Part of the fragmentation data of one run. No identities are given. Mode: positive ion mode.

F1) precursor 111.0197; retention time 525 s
mass/charge	RelativeIntensity
107.0123	142
106.0142	999
99.8962	88
99.0064	68
98.0056	74
97.0094	815
96.0091	145
92.9482	77
89.0026	165
88.0045	426
83.9926	94
78.9992	128

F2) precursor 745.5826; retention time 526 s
mass/charge	RelativeIntensity
745.5863	313
742.6526	215
678.4791	167
677.4830	321
509.2943	161
273.0093	178
258.9951	255
257.0075	240
256.9768	266
254.9993	509
254.9641	172
243.0004	291
240.9836	999
224.9877	173

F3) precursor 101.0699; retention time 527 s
mass/charge	RelativeIntensity
101.0694	999
100.1101	146
100.0808	121
100.0672	91

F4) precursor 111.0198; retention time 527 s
mass/charge	RelativeIntensity
109.0190	122
107.0081	54
106.0127	461
100.0133	48
99.0052	50
98.0086	54
97.0093	999
96.0065	67
88.0040	174
87.0040	52

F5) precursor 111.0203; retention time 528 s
mass/charge	RelativeIntensity
109.0165	295
107.0148	165
106.0166	302
100.0132	118
98.0079	74
97.0092	999
89.0049	64
88.0057	194
79.0006	61

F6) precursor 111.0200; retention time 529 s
mass/charge	RelativeIntensity
109.0179	171
107.0116	190
106.9484	38
106.0152	591
98.0073	262
97.1343	89
97.0090	999
93.0423	79
92.9987	126
89.0015	215
88.0038	715
78.9951	92

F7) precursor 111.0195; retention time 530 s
mass/charge	RelativeIntensity
109.0190	119
107.0127	104
106.0142	424
105.9792	51
102.9560	33
100.9524	36
98.0065	148
97.0092	999
96.9850	53
96.0073	49
94.0611	56
89.0022	119
88.0035	356

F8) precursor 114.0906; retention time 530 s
mass/charge	RelativeIntensity
114.0905	999
108.0108	100
99.0076	112
96.0773	63
83.0550	86
74.9330	63

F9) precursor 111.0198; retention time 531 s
mass/charge	RelativeIntensity
106.0146	619
100.0099	192
99.0049	158
98.0387	128
98.0078	141
97.0079	999
88.0034	679
86.8962	107
79.0010	145

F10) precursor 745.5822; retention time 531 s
mass/charge	RelativeIntensity
745.5884	822
678.4884	265
677.4857	745
509.2965	293
425.2072	245
270.9932	296
257.0129	456
256.9773	486
254.9990	717
241.9835	241
240.9836	999
239.0033	267
238.9647	228
224.9887	486

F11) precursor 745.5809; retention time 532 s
mass/charge	RelativeIntensity
745.5833	760
742.6429	226
678.4940	225
677.4872	673
509.2931	329
258.9933	240
257.0154	264
256.9779	596
254.9983	585
254.9657	216
241.9823	310
240.9844	999
239.0042	286
224.9897	559

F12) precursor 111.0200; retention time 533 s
mass/charge	RelativeIntensity
109.0188	84
107.0116	282
106.0141	999
100.9346	45
99.0101	114
98.0064	399
97.0085	435
88.0046	642
86.9999	91

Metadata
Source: Enterococcus faecium
Acquired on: maXis 4G
This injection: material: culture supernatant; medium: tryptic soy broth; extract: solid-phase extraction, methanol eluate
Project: AMG Bloom Attack
Keywords: bacteria, cultures, bloom
